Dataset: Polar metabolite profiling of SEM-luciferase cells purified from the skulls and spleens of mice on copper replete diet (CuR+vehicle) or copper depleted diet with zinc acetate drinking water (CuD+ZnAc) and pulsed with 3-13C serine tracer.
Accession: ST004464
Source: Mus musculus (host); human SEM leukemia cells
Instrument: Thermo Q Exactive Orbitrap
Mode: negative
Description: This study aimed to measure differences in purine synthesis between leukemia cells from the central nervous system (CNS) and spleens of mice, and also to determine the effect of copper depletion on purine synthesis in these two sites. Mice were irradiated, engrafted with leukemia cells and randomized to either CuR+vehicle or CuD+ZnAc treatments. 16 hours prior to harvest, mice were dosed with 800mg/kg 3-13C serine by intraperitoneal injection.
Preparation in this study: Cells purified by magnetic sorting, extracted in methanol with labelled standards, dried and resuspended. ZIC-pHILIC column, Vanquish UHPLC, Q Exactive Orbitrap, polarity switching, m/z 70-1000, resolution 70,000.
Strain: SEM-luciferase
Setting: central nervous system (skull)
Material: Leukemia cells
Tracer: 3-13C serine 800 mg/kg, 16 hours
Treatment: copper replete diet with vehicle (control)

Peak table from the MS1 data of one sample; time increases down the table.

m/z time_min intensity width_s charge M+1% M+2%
317.020 6.10 1.3e6 10 - - -
274.026 6.10 1.2e6 9 - - -
155.010 6.10 1.1e6 6 - - -
373.023 6.10 1.1e6 17 - - -
236.006 6.10 8.9e5 13 - - -
447.060 6.10 8.8e5 10 - - -
465.071 6.10 5.3e5 10 - - -
377.055 6.10 4.8e5 20 - - -
356.148 6.10 4.5e5 10 - - -
122.007 6.10 4.4e5 7 - - -
292.012 6.10 4.3e5 7 - - -
154.982 6.10 3.0e5 11 - - -
390.038 6.12 3.3e6 13 - - -
120.999 6.12 3.1e6 9 - - -
333.048 6.12 2.7e6 13 - - -
167.035 6.12 2.6e6 10 - - -
254.016 6.12 2.3e6 10 - - -
165.997 6.12 2.0e6 10 - - -
291.037 6.12 1.9e6 17 - - -
150.002 6.12 1.7e6 8 - - -
116.036 6.12 1.7e6 13 - - -
275.042 6.12 1.6e6 28 - - -
137.025 6.12 1.5e6 16 - - -
142.015 6.12 1.4e6 14 - - -
159.011 6.12 1.4e6 10 - - -
203.057 6.12 1.3e6 9 - - -
187.073 6.12 9.9e5 13 - - -
378.989 6.12 9.3e5 10 - - -
187.025 6.12 9.1e5 11 - - -
247.047 6.12 9.0e5 21 - - -
316.740 6.12 8.9e5 8 - - -
215.838 6.12 8.5e5 11 - - -
291.009 6.12 8.3e5 11 - - -
256.095 6.12 7.6e5 13 - - -
144.031 6.12 7.1e5 28 - - -
242.079 6.12 7.0e5 11 - - -
215.068 6.12 6.9e5 9 - - -
557.021 6.12 6.7e5 10 - - -
389.821 6.12 6.6e5 10 - - -
335.063 6.12 6.5e5 20 - - -
180.034 6.12 6.3e5 8 - - -
300.018 6.12 5.2e5 22 - - -
338.074 6.12 5.1e5 10 - - -
200.057 6.12 4.5e5 21 - - -
294.994 6.12 4.5e5 18 - - -
134.048 6.12 3.0e5 11 - - -
286.920 6.14 3.5e6 25 1 12 42
241.021 6.14 3.0e6 7 - - -
784.157 6.14 1.9e6 13 - - -
167.005 6.14 1.6e6 7 - - -
518.965 6.14 1.5e6 10 - - -
151.027 6.14 1.4e6 11 - - -
391.573 6.14 1.1e6 13 - - -
231.052 6.14 1.0e6 14 - - -
197.031 6.14 1.0e6 7 - - -
192.034 6.14 7.2e5 10 - - -
203.020 6.14 6.9e5 11 - - -
123.015 6.14 6.9e5 8 - - -
381.971 6.14 6.5e5 10 - - -
386.975 6.14 6.4e5 9 - - -
406.994 6.14 6.3e5 10 - - -
699.013 6.14 6.3e5 15 - - -
318.933 6.14 6.3e5 11 - - -
348.964 6.14 4.7e5 9 - - -
98.025 6.14 4.7e5 69 - - -
318.739 6.14 4.4e5 7 - - -
171.067 6.14 4.1e5 14 - - -
455.099 6.14 3.5e5 7 - - -
345.065 6.14 3.3e5 10 - - -
156.013 6.14 3.2e5 25 - - -
593.962 6.16 1.5e6 10 - - -
387.822 6.16 1.4e6 13 - - -
168.984 6.16 1.2e6 23 - - -
189.022 6.16 1.0e6 7 - - -
503.050 6.16 9.9e5 10 - - -
953.335 6.16 6.6e5 8 - - -
125.900 6.16 5.2e5 13 - - -
166.015 6.16 4.1e5 102 - - -
112.041 6.16 3.7e5 23 - - -
237.488 6.16 3.7e5 7 - - -
379.071 6.16 3.2e5 9 - - -
115.004 6.18 3.5e6 13 - - -
380.988 6.18 3.2e6 23 - - -
476.162 6.18 3.0e6 13 2 58 -
126.905 6.18 2.5e6 13 - - -
159.030 6.18 2.2e6 16 - - -
460.080 6.18 2.1e6 17 - - -
219.052 6.18 2.1e6 13 - - -
245.039 6.18 1.5e6 9 - - -
296.477 6.18 1.4e6 6 - - -
345.024 6.18 1.2e6 10 - - -
125.025 6.18 1.1e6 21 - - -
423.061 6.18 1.0e6 11 - - -
573.094 6.18 8.9e5 9 - - -
179.057 6.18 8.5e5 13 - - -
379.980 6.18 8.4e5 25 - - -
217.036 6.18 8.0e5 34 - - -
477.071 6.18 6.9e5 26 - - -
274.482 6.18 6.4e5 10 - - -
193.036 6.18 6.1e5 15 - - -
535.112 6.18 4.5e5 11 - - -
261.043 6.18 4.5e5 14 - - -
302.137 6.18 4.4e5 18 - - -
115.077 6.18 4.4e5 59 - - -
175.010 6.18 3.6e5 7 - - -
319.068 6.18 3.2e5 9 - - -
171.042 6.18 3.2e5 23 - - -
112.988 6.20 3.9e6 21 - - -
319.988 6.20 4.6e5 11 - - -
168.078 6.22 4.0e6 14 - - -
469.086 6.22 1.7e6 18 - - -
153.020 6.22 1.7e6 22 - - -
216.016 6.22 1.5e6 37 - - -
225.041 6.22 1.1e6 26 - - -
148.034 6.22 1.1e6 46 - - -
233.048 6.22 7.6e5 15 - - -
397.043 6.22 5.4e5 13 - - -
276.073 6.22 4.7e5 22 - - -
208.062 6.22 4.6e5 14 - - -
457.061 6.22 4.0e5 14 - - -
451.075 6.22 3.6e5 15 - - -
114.020 6.22 3.5e5 45 - - -
183.000 6.22 3.4e5 10 - - -
206.991 6.22 3.3e5 6 - - -
185.046 6.22 3.1e5 5 - - -
152.065 6.22 2.9e5 16 - - -
243.052 6.24 3.3e6 25 - - -
141.020 6.24 2.8e6 29 - - -
453.090 6.24 2.3e6 20 1 20 -
479.087 6.24 2.0e6 21 1 21 -
113.025 6.24 1.9e6 24 - - -
304.038 6.24 1.8e6 15 - - -
260.055 6.24 1.6e6 15 - - -
293.052 6.24 1.4e6 21 - - -
163.041 6.24 9.7e5 14 - - -
128.011 6.24 6.2e5 15 - - -
125.900 6.24 6.0e5 6 - - -
475.072 6.24 5.6e5 16 - - -
433.064 6.24 5.2e5 18 - - -
298.157 6.24 4.8e5 38 - - -
344.987 6.24 4.6e5 14 - - -
210.034 6.24 4.3e5 26 - - -
471.101 6.24 3.8e5 7 - - -
213.041 6.24 3.8e5 26 - - -
343.067 6.24 3.6e5 13 - - -
155.035 6.24 3.0e5 31 - - -
417.050 6.24 2.9e5 9 - - -
277.057 6.26 3.0e6 29 - - -
169.015 6.26 2.1e6 22 - - -
218.036 6.26 1.8e6 9 - - -
149.046 6.26 1.5e6 11 - - -
287.059 6.26 1.3e6 17 - - -
530.122 6.26 7.3e5 14 - - -
277.038 6.26 7.3e5 17 - - -
112.012 6.26 6.1e5 42 - - -
608.976 6.26 4.9e5 23 - - -
464.119 6.26 4.7e5 11 - - -
119.050 6.26 4.6e5 14 - - -
517.213 6.26 3.9e5 36 - - -
279.037 6.26 3.8e5 10 - - -
194.992 6.26 3.7e5 40 - - -
87.045 6.26 3.7e5 41 - - -
546.116 6.26 3.3e5 5 - - -
378.032 6.26 3.1e5 8 - - -
181.064 6.26 3.0e5 9 - - -
432.085 6.26 2.5e5 20 - - -
458.904 6.28 1.2e6 32 - - -
186.087 6.28 8.8e5 15 - - -
261.051 6.28 7.9e5 17 - - -
199.025 6.28 6.2e5 30 - - -
179.036 6.28 3.7e5 39 - - -
195.031 6.28 3.6e5 9 - - -
291.054 6.28 3.6e5 8 - - -
237.125 6.28 3.2e5 54 - - -
74.025 6.28 3.1e5 38 - - -
384.820 6.28 2.7e5 8 - - -
245.044 6.30 3.7e6 14 1 8 -
531.118 6.30 3.4e6 14 1 24 -
201.041 6.30 3.2e6 45 - - -
202.049 6.30 1.7e6 14 - - -
374.079 6.30 1.3e6 13 - - -
323.044 6.30 1.1e6 15 - - -
183.030 6.30 9.7e5 30 - - -
297.047 6.30 8.9e5 11 - - -
207.031 6.30 8.6e5 30 - - -
189.091 6.30 6.8e5 16 - - -
223.026 6.30 5.0e5 25 - - -
261.044 6.30 4.8e5 11 - - -
478.089 6.30 4.5e5 21 - - -
545.113 6.30 4.4e5 11 - - -
96.009 6.30 4.2e5 57 - - -
391.071 6.30 3.3e5 10 - - -
386.817 6.30 2.9e5 21 - - -
246.006 6.30 2.5e5 28 - - -
114.937 6.31 8.5e5 36 - - -
143.035 6.31 6.6e5 30 - - -
215.021 6.31 6.2e5 16 - - -
679.021 6.31 3.2e5 11 - - -
151.062 6.33 4.4e6 16 - - -
487.096 6.33 9.0e5 17 - - -
